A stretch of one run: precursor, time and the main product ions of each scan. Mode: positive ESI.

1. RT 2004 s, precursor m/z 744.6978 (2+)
(60.0809 m/z, 138);(105.0699 m/z, 464);
(122.0961 m/z, 106);(131.0851 m/z, 105);
(355.2987 m/z, 104);(384.3258 m/z, 719);
(386.3413 m/z, 999);(401.3522 m/z, 344);
(403.3679 m/z, 262);(667.6099 m/z, 108)

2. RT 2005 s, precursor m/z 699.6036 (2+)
(105.0698 m/z, 734);(117.0701 m/z, 170);
(131.0853 m/z, 263);(355.2986 m/z, 162);
(382.3100 m/z, 360);(384.3255 m/z, 999);
(399.3366 m/z, 330);(400.3584 m/z, 179);
(401.3512 m/z, 324);(417.3452 m/z, 198)

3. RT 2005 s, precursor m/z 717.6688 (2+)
(105.0699 m/z, 999);(122.0962 m/z, 207);
(131.0856 m/z, 264);(372.3252 m/z, 250);
(384.3257 m/z, 789);(385.3295 m/z, 212);
(386.3405 m/z, 258);(387.3447 m/z, 318);
(399.3376 m/z, 213);(401.3517 m/z, 297)

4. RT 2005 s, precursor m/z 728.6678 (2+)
(105.0700 m/z, 348);(117.0705 m/z, 99);
(131.0856 m/z, 174);(145.1018 m/z, 58);
(355.2994 m/z, 98);(384.3259 m/z, 999);
(386.3399 m/z, 336);(401.3533 m/z, 374);
(403.3663 m/z, 58);(647.6284 m/z, 73)

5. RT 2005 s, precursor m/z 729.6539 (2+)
(105.0699 m/z, 557);(117.0698 m/z, 273);
(131.0856 m/z, 261);(355.2994 m/z, 154);
(384.3259 m/z, 999);(385.3295 m/z, 194);
(386.3412 m/z, 444);(401.3528 m/z, 482);
(412.3569 m/z, 647);(429.3839 m/z, 280)

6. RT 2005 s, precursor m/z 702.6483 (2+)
(105.0698 m/z, 359);(117.0698 m/z, 187);
(131.0854 m/z, 253);(356.3026 m/z, 142);
(358.3105 m/z, 109);(384.3256 m/z, 787);
(385.3290 m/z, 999);(401.3524 m/z, 371);
(402.3557 m/z, 482);(666.6008 m/z, 135)

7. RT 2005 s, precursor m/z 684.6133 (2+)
(100.1120 m/z, 309);(105.0698 m/z, 539);
(117.0701 m/z, 209);(131.0855 m/z, 297);
(382.3856 m/z, 305);(383.3911 m/z, 353);
(384.3260 m/z, 695);(385.3291 m/z, 999);
(402.3564 m/z, 256);(648.6388 m/z, 428)

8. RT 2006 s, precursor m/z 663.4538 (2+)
(57.0701 m/z, 60);(100.1119 m/z, 434);
(364.3564 m/z, 191);(381.3835 m/z, 658);
(383.1401 m/z, 194);(439.2029 m/z, 476);
(495.2649 m/z, 999);(551.3262 m/z, 374);
(607.3865 m/z, 148);(645.6262 m/z, 237)

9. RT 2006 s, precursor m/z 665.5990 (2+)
(83.0854 m/z, 48);(100.1120 m/z, 954);
(105.0698 m/z, 36);(117.1384 m/z, 222);
(364.3567 m/z, 243);(366.3729 m/z, 249);
(381.3836 m/z, 977);(383.3993 m/z, 999);
(384.3253 m/z, 47);(647.6440 m/z, 721)

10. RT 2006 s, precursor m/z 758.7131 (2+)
(58.0653 m/z, 66);(74.0964 m/z, 999);
(105.0695 m/z, 296);(131.0856 m/z, 87);
(355.2996 m/z, 60);(384.3259 m/z, 546);
(386.3438 m/z, 135);(401.3523 m/z, 241);
(414.3736 m/z, 453);(431.3984 m/z, 100)

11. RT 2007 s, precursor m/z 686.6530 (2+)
(105.0698 m/z, 868);(106.0732 m/z, 168);
(131.0854 m/z, 181);(384.3254 m/z, 347);
(385.3290 m/z, 504);(386.3412 m/z, 788);
(387.3446 m/z, 999);(401.3521 m/z, 112);
(402.3558 m/z, 154);(404.3707 m/z, 150)

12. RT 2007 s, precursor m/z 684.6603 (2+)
(100.1119 m/z, 308);(105.0698 m/z, 525);
(117.0700 m/z, 244);(131.0855 m/z, 289);
(382.3880 m/z, 300);(383.3894 m/z, 413);
(384.3251 m/z, 918);(385.3292 m/z, 999);
(402.3551 m/z, 258);(648.6361 m/z, 487)

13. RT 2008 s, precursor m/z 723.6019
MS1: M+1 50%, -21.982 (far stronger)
(59.0603 m/z, 9);(69.9846 m/z, 8);
(263.1646 m/z, 9);(277.3399 m/z, 9);
(311.8061 m/z, 9);(394.1532 m/z, 10);
(439.4417 m/z, 11);(599.0114 m/z, 11);
(609.1953 m/z, 9);(723.5998 m/z, 999)

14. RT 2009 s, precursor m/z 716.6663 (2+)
(105.0698 m/z, 507);(117.0700 m/z, 92);
(131.0854 m/z, 96);(355.2984 m/z, 103);
(358.3109 m/z, 182);(384.3255 m/z, 651);
(386.3412 m/z, 999);(401.3525 m/z, 359);
(403.3672 m/z, 220);(667.6114 m/z, 85)

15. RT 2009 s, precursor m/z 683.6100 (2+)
(100.1120 m/z, 501);(105.0699 m/z, 293);
(131.0856 m/z, 215);(365.3605 m/z, 171);
(381.3836 m/z, 321);(382.3868 m/z, 820);
(383.3899 m/z, 581);(384.3257 m/z, 999);
(401.3525 m/z, 311);(647.6347 m/z, 866)

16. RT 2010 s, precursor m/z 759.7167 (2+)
(59.0606 m/z, 999);(74.0964 m/z, 950);
(105.0699 m/z, 228);(384.3245 m/z, 226);
(385.3289 m/z, 234);(386.3391 m/z, 103);
(401.3519 m/z, 121);(402.3549 m/z, 141);
(414.3729 m/z, 173);(415.3779 m/z, 381)

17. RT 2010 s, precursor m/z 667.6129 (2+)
(100.1119 m/z, 534);(105.0699 m/z, 812);
(131.0850 m/z, 160);(382.3862 m/z, 380);
(383.3938 m/z, 312);(384.3259 m/z, 470);
(384.4016 m/z, 318);(385.4064 m/z, 239);
(386.3412 m/z, 999);(649.6511 m/z, 531)

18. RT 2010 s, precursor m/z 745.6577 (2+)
(105.0698 m/z, 402);(131.0852 m/z, 148);
(355.2960 m/z, 147);(384.3255 m/z, 999);
(385.3289 m/z, 332);(386.3411 m/z, 372);
(387.3449 m/z, 483);(401.3525 m/z, 614);
(402.3538 m/z, 179);(665.5975 m/z, 192)

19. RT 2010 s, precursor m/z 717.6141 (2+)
(105.0698 m/z, 999);(372.3256 m/z, 225);
(382.3102 m/z, 225);(384.3255 m/z, 950);
(385.3288 m/z, 240);(386.3407 m/z, 270);
(387.3452 m/z, 455);(399.3363 m/z, 209);
(401.3521 m/z, 335);(417.3472 m/z, 291)

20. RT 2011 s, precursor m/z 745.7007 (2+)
(105.0698 m/z, 421);(131.0851 m/z, 210);
(355.3022 m/z, 146);(384.3256 m/z, 999);
(385.3286 m/z, 357);(386.3410 m/z, 357);
(387.3446 m/z, 423);(401.3524 m/z, 650);
(402.3537 m/z, 148);(665.6000 m/z, 162)

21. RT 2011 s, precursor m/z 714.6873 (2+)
(105.0699 m/z, 613);(122.0961 m/z, 79);
(358.3094 m/z, 47);(384.3246 m/z, 152);
(385.3302 m/z, 104);(386.3412 m/z, 999);
(401.3515 m/z, 47);(403.3670 m/z, 132);
(414.3737 m/z, 183);(415.3770 m/z, 230)

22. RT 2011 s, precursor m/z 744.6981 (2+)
(59.0606 m/z, 107);(60.0809 m/z, 141);
(105.0698 m/z, 493);(122.0960 m/z, 113);
(131.0856 m/z, 126);(384.3256 m/z, 649);
(386.3413 m/z, 999);(401.3520 m/z, 342);
(403.3675 m/z, 264);(667.6133 m/z, 100)

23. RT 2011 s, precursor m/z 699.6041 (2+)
(105.0698 m/z, 908);(117.0698 m/z, 249);
(131.0855 m/z, 233);(382.3103 m/z, 441);
(384.3250 m/z, 999);(399.3387 m/z, 299);
(400.3578 m/z, 202);(401.3524 m/z, 488);
(417.3465 m/z, 255);(663.5808 m/z, 211)

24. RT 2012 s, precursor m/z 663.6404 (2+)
(57.0700 m/z, 135);(100.1119 m/z, 669);
(117.1386 m/z, 119);(364.3564 m/z, 205);
(381.3833 m/z, 999);(383.1403 m/z, 236);
(439.2014 m/z, 696);(495.2661 m/z, 994);
(551.3293 m/z, 494);(645.6272 m/z, 332)

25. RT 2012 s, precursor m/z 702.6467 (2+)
(105.0698 m/z, 365);(117.0697 m/z, 189);
(131.0853 m/z, 223);(355.2990 m/z, 144);
(356.3020 m/z, 132);(358.3103 m/z, 149);
(384.3257 m/z, 810);(385.3289 m/z, 999);
(401.3524 m/z, 355);(402.3555 m/z, 450)

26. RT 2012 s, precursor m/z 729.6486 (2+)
(105.0698 m/z, 512);(117.0698 m/z, 278);
(131.0855 m/z, 305);(355.2992 m/z, 199);
(384.3256 m/z, 999);(385.3290 m/z, 152);
(386.3395 m/z, 347);(401.3521 m/z, 526);
(412.3576 m/z, 660);(429.3833 m/z, 344)

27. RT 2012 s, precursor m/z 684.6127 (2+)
(100.1120 m/z, 330);(105.0698 m/z, 619);
(131.0856 m/z, 283);(382.3863 m/z, 420);
(383.3902 m/z, 380);(384.3252 m/z, 809);
(385.3288 m/z, 999);(401.3553 m/z, 288);
(402.3562 m/z, 289);(648.6387 m/z, 539)

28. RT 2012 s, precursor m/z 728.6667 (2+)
(105.0696 m/z, 335);(117.0697 m/z, 136);
(131.0855 m/z, 184);(145.1012 m/z, 62);
(355.2973 m/z, 136);(384.3258 m/z, 999);
(386.3423 m/z, 390);(401.3532 m/z, 464);
(403.3655 m/z, 62);(665.5993 m/z, 74)

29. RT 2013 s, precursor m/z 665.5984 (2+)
(55.0545 m/z, 23);(83.0855 m/z, 46);
(100.1120 m/z, 937);(117.1385 m/z, 203);
(364.3567 m/z, 219);(366.3726 m/z, 201);
(381.3836 m/z, 894);(383.3991 m/z, 999);
(384.3251 m/z, 41);(647.6440 m/z, 610)

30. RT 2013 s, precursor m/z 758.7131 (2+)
(58.0653 m/z, 85);(74.0964 m/z, 999);
(105.0697 m/z, 275);(131.0854 m/z, 89);
(355.2985 m/z, 80);(384.3257 m/z, 496);
(386.3396 m/z, 117);(401.3521 m/z, 226);
(414.3718 m/z, 437);(431.3994 m/z, 110)

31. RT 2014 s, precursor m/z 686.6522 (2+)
(105.0698 m/z, 835);(106.0731 m/z, 184);
(117.0699 m/z, 130);(131.0854 m/z, 167);
(384.3254 m/z, 356);(385.3289 m/z, 540);
(386.3410 m/z, 843);(387.3446 m/z, 999);
(402.3547 m/z, 148);(404.3712 m/z, 162)

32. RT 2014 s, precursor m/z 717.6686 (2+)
(105.0698 m/z, 999);(122.0967 m/z, 212);
(131.0855 m/z, 214);(372.3260 m/z, 198);
(384.3255 m/z, 934);(385.3292 m/z, 268);
(386.3419 m/z, 288);(387.3449 m/z, 504);
(401.3517 m/z, 396);(417.3470 m/z, 255)

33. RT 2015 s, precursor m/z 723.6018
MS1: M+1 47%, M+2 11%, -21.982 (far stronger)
(59.0492 m/z, 22);(59.0605 m/z, 14);
(66.9539 m/z, 8);(81.9287 m/z, 8);
(91.9915 m/z, 17);(132.9795 m/z, 8);
(231.8142 m/z, 9);(358.3075 m/z, 8);
(723.5994 m/z, 999)

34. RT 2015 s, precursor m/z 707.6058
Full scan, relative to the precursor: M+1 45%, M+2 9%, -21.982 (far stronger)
(82.0042 m/z, 26);(142.0915 m/z, 27);
(300.1370 m/z, 31);(328.2934 m/z, 38);
(707.6057 m/z, 999)

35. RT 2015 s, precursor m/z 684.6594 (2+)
(100.1121 m/z, 282);(105.0698 m/z, 543);
(117.0698 m/z, 283);(131.0854 m/z, 304);
(382.3866 m/z, 401);(383.3887 m/z, 458);
(384.3255 m/z, 767);(385.3288 m/z, 999);
(402.3547 m/z, 317);(648.6382 m/z, 507)

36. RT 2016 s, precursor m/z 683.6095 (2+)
(100.1120 m/z, 616);(105.0698 m/z, 294);
(131.0855 m/z, 222);(365.3604 m/z, 218);
(381.3833 m/z, 435);(382.3867 m/z, 908);
(383.3896 m/z, 564);(384.3255 m/z, 999);
(401.3529 m/z, 313);(647.6354 m/z, 885)

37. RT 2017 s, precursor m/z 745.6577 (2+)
(105.0697 m/z, 342);(131.0853 m/z, 185);
(355.2991 m/z, 144);(384.3260 m/z, 999);
(385.3295 m/z, 254);(386.3419 m/z, 377);
(387.3445 m/z, 368);(401.3530 m/z, 594);
(402.3535 m/z, 125);(665.5954 m/z, 171)

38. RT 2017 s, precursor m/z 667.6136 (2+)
(100.1120 m/z, 556);(101.1155 m/z, 203);
(105.0699 m/z, 951);(382.3865 m/z, 364);
(383.3942 m/z, 380);(384.3261 m/z, 464);
(384.4022 m/z, 302);(385.4056 m/z, 246);
(386.3409 m/z, 999);(649.6521 m/z, 507)

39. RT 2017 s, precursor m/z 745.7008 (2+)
(105.0698 m/z, 336);(131.0858 m/z, 122);
(355.2963 m/z, 130);(384.3254 m/z, 999);
(385.3291 m/z, 245);(386.3414 m/z, 324);
(387.3446 m/z, 367);(401.3522 m/z, 639);
(402.3565 m/z, 145);(665.5980 m/z, 215)

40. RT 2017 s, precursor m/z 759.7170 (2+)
(58.0653 m/z, 129);(59.0606 m/z, 999);
(74.0964 m/z, 822);(105.0698 m/z, 249);
(384.3251 m/z, 218);(385.3285 m/z, 206);
(401.3515 m/z, 156);(402.3543 m/z, 117);
(414.3719 m/z, 247);(415.3757 m/z, 233)

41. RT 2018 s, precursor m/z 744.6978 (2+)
(59.0607 m/z, 99);(60.0810 m/z, 153);
(105.0698 m/z, 477);(122.0968 m/z, 98);
(131.0851 m/z, 106);(384.3257 m/z, 768);
(386.3413 m/z, 999);(401.3520 m/z, 375);
(403.3683 m/z, 258);(667.6105 m/z, 105)

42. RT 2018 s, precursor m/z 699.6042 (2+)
(105.0698 m/z, 786);(117.0697 m/z, 180);
(131.0854 m/z, 252);(355.2990 m/z, 178);
(382.3088 m/z, 359);(384.3257 m/z, 999);
(399.3351 m/z, 281);(400.3582 m/z, 196);
(401.3518 m/z, 344);(417.3467 m/z, 176)

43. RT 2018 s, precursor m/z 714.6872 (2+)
(105.0698 m/z, 569);(122.0962 m/z, 77);
(131.0855 m/z, 39);(384.3268 m/z, 136);
(385.3272 m/z, 100);(386.3412 m/z, 999);
(401.3527 m/z, 41);(403.3683 m/z, 182);
(414.3714 m/z, 155);(415.3762 m/z, 181)

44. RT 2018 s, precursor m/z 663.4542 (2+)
(100.1119 m/z, 369);(117.1385 m/z, 78);
(364.3567 m/z, 146);(381.3835 m/z, 672);
(383.1394 m/z, 133);(439.2039 m/z, 548);
(495.2654 m/z, 999);(551.3286 m/z, 369);
(607.3862 m/z, 91);(645.6285 m/z, 316)

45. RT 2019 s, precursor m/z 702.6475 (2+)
(105.0698 m/z, 391);(117.0697 m/z, 228);
(131.0854 m/z, 232);(356.3026 m/z, 136);
(358.3105 m/z, 152);(384.3256 m/z, 822);
(385.3289 m/z, 999);(401.3520 m/z, 380);
(402.3557 m/z, 472);(666.5998 m/z, 141)

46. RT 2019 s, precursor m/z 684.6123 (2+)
(100.1120 m/z, 324);(105.0698 m/z, 541);
(117.0701 m/z, 332);(131.0855 m/z, 332);
(382.3870 m/z, 391);(383.3889 m/z, 420);
(384.3253 m/z, 732);(385.3288 m/z, 999);
(402.3558 m/z, 330);(648.6387 m/z, 560)

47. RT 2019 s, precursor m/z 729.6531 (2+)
(105.0697 m/z, 540);(117.0698 m/z, 201);
(131.0854 m/z, 305);(355.2986 m/z, 131);
(384.3253 m/z, 999);(385.3303 m/z, 242);
(386.3412 m/z, 368);(401.3517 m/z, 451);
(412.3572 m/z, 579);(429.3842 m/z, 190)

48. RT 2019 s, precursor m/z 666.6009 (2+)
(100.1119 m/z, 999);(101.1153 m/z, 176);
(117.1385 m/z, 173);(365.3596 m/z, 179);
(367.3760 m/z, 164);(381.3834 m/z, 503);
(382.3864 m/z, 719);(383.3990 m/z, 530);
(384.4019 m/z, 657);(648.6473 m/z, 817)

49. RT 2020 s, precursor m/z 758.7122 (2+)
(58.0653 m/z, 81);(74.0964 m/z, 999);
(105.0699 m/z, 286);(122.0960 m/z, 72);
(131.0854 m/z, 78);(384.3257 m/z, 469);
(386.3406 m/z, 131);(401.3511 m/z, 290);
(414.3728 m/z, 437);(431.3991 m/z, 104)

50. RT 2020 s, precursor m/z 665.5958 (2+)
(55.0545 m/z, 30);(83.0854 m/z, 55);
(100.1120 m/z, 936);(117.1385 m/z, 212);
(364.3570 m/z, 257);(366.3724 m/z, 213);
(381.3836 m/z, 982);(383.3990 m/z, 999);
(384.3257 m/z, 55);(647.6437 m/z, 701)

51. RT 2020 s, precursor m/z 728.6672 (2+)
(105.0699 m/z, 312);(117.0700 m/z, 116);
(122.0960 m/z, 71);(131.0859 m/z, 187);
(355.2971 m/z, 188);(384.3257 m/z, 999);
(386.3414 m/z, 326);(401.3508 m/z, 410);
(403.3656 m/z, 68);(665.5955 m/z, 74)

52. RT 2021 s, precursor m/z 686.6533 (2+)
(105.0697 m/z, 817);(106.0730 m/z, 185);
(131.0852 m/z, 152);(384.3255 m/z, 334);
(385.3286 m/z, 493);(386.3411 m/z, 813);
(387.3444 m/z, 999);(402.3554 m/z, 174);
(403.3690 m/z, 112);(404.3708 m/z, 139)

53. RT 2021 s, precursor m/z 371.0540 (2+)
(57.0700 m/z, 54);(71.0854 m/z, 65);
(101.0595 m/z, 117);(111.0440 m/z, 168);
(116.9679 m/z, 466);(129.0546 m/z, 247);
(147.0654 m/z, 152);(195.0359 m/z, 999);
(268.9491 m/z, 76);(310.9971 m/z, 50)

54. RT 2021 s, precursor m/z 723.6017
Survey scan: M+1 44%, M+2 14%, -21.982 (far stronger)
(59.0493 m/z, 13);(59.0606 m/z, 18);
(63.0862 m/z, 6);(96.1320 m/z, 7);
(113.0200 m/z, 7);(126.1470 m/z, 8);
(311.2497 m/z, 8);(723.5995 m/z, 999)

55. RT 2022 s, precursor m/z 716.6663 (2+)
(105.0698 m/z, 537);(117.0697 m/z, 106);
(131.0852 m/z, 94);(355.2982 m/z, 99);
(358.3088 m/z, 226);(384.3258 m/z, 633);
(386.3410 m/z, 999);(387.3438 m/z, 83);
(401.3513 m/z, 249);(403.3683 m/z, 180)

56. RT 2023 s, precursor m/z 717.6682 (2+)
(105.0698 m/z, 999);(131.0855 m/z, 263);
(372.3252 m/z, 283);(382.3117 m/z, 228);
(384.3257 m/z, 968);(385.3286 m/z, 329);
(386.3414 m/z, 311);(387.3443 m/z, 421);
(401.3525 m/z, 404);(417.3461 m/z, 257)

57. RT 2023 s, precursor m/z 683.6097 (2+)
(100.1120 m/z, 645);(105.0699 m/z, 318);
(131.0854 m/z, 237);(365.3601 m/z, 208);
(381.3837 m/z, 408);(382.3869 m/z, 839);
(383.3901 m/z, 607);(384.3256 m/z, 997);
(401.3518 m/z, 299);(647.6353 m/z, 999)

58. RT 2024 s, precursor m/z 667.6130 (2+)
(100.1120 m/z, 615);(101.1153 m/z, 192);
(105.0699 m/z, 913);(382.3860 m/z, 325);
(383.3924 m/z, 345);(384.3258 m/z, 454);
(384.4008 m/z, 277);(385.4059 m/z, 257);
(386.3417 m/z, 999);(649.6522 m/z, 547)

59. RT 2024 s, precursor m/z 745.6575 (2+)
(105.0699 m/z, 377);(131.0853 m/z, 165);
(355.3000 m/z, 124);(384.3257 m/z, 999);
(385.3284 m/z, 234);(386.3419 m/z, 294);
(387.3445 m/z, 362);(401.3523 m/z, 539);
(402.3562 m/z, 115);(665.5970 m/z, 182)

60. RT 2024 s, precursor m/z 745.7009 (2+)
(105.0698 m/z, 329);(131.0858 m/z, 145);
(355.3010 m/z, 134);(384.3256 m/z, 999);
(385.3289 m/z, 268);(386.3414 m/z, 296);
(387.3451 m/z, 379);(401.3529 m/z, 612);
(402.3550 m/z, 140);(665.5964 m/z, 251)

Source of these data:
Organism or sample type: Homo sapiens
MS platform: Thermo Q Exactive Orbitrap
Sample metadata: strain: A549; material: lung cancer cells; genotype: wild type; time: 24 hours; method: reversed phase C30, positive mode; chromatography: Reversed phase; Phenomenex Kinetex C18 (150 x 2.1mm,2.6um)
Study: Compare lipid homeostasis in two distinct non-small cell lung cancer cell lines
